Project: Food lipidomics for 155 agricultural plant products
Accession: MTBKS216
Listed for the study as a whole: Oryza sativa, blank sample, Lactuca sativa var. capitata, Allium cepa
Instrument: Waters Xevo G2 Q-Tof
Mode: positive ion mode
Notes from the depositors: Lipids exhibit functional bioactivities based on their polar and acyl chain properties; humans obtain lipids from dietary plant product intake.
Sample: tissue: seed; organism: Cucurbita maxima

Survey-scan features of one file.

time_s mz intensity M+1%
638 1005.9347 1.2e3 -
638 957.8108 1.0e3 -
638 103.1124 9.4e2 -
638 241.7029 4.3e2 -
638 783.7338 3.7e2 -
640 1050.9357 1.4e3 94
640 1010.9130 1.3e3 -
640 885.8417 1.1e3 -
640 950.8700 7.6e2 -
640 139.0455 2.6e2 -
642 1039.9322 1.3e3 -
642 896.7532 7.8e2 -
642 1044.9329 5.7e2 -
642 163.1287 5.0e2 -
642 371.3203 4.9e2 -
642 968.8743 3.0e2 -
643 420.3129 1.0e3 -
643 782.7117 7.6e2 -
643 691.5117 7.6e2 -
643 716.5180 7.3e2 -
643 968.8296 6.3e2 -
643 1016.9026 5.5e2 -
643 156.1132 2.4e2 -
645 962.0699 9.2e2 -
645 691.5202 8.6e2 -
645 943.8407 7.7e2 -
645 896.7902 7.0e2 -
645 960.3962 5.1e2 -
645 716.4992 3.6e2 -
647 1076.9708 2.1e3 79
647 1030.9329 2.0e3 77
647 1016.9356 1.1e3 -
647 905.8296 9.2e2 -
647 961.6212 9.1e2 -
647 904.7992 8.0e2 -
647 808.7344 7.8e2 -
647 449.3340 6.8e2 -
647 907.8597 2.8e2 -
648 897.7769 6.6e2 -
648 267.1465 6.6e2 -
648 692.5349 4.5e2 -
648 139.0507 4.4e2 -
648 1117.0135 4.3e2 -
648 692.5001 4.1e2 -
648 886.8345 3.0e2 -
650 923.8733 2.1e3 -
650 251.1857 1.8e3 -
650 836.7583 8.6e2 -
650 519.2985 7.3e2 -
650 988.0557 5.8e2 -
650 151.0984 5.5e2 -
650 879.8109 5.3e2 -
651 922.8842 2.4e3 52
651 1057.9514 1.1e3 -
651 444.4035 8.0e2 -
651 119.0907 5.6e2 -
651 811.7664 5.3e2 -
651 163.1334 4.1e2 -
651 1074.9439 3.7e2 -
651 768.7262 2.4e2 -
652 1102.9937 1.5e3 65
652 797.7302 6.3e2 -
652 195.1240 5.2e2 -
652 177.0537 3.8e2 -
653 690.5046 1.6e3 -
653 279.1659 7.4e2 -
653 780.7087 5.4e2 -
653 864.8037 3.9e2 -
654 899.7837 1.6e3 -
654 904.8122 1.5e3 -
654 794.7111 9.1e2 -
654 689.4731 6.8e2 -
654 1131.0042 5.2e2 -
654 207.1608 3.8e2 -
654 235.1547 3.5e2 -
655 810.7413 1.1e3 -
655 953.8441 9.0e2 -
655 712.4904 8.0e2 -
655 193.1443 7.6e2 -
655 102.0919 4.3e2 -
655 852.8142 2.7e2 -
656 824.7597 1.2e3 -
656 279.1571 1.1e3 -
656 903.8170 9.8e2 -
656 690.4850 9.0e2 -
656 906.8377 8.3e2 -
656 139.0463 6.2e2 -
656 837.7593 5.4e2 -
656 1038.9240 4.7e2 -
658 1026.9385 1.6e3 -
658 838.7876 8.9e2 -
658 371.3130 7.5e2 -
658 428.3836 2.9e2 -
659 1055.9707 2.0e3 -
659 1034.8528 1.7e3 49
659 1157.0355 1.2e3 -
659 420.3118 1.0e3 -
659 877.8011 9.6e2 -
659 899.7924 8.7e2 -
659 1040.9484 6.3e2 -
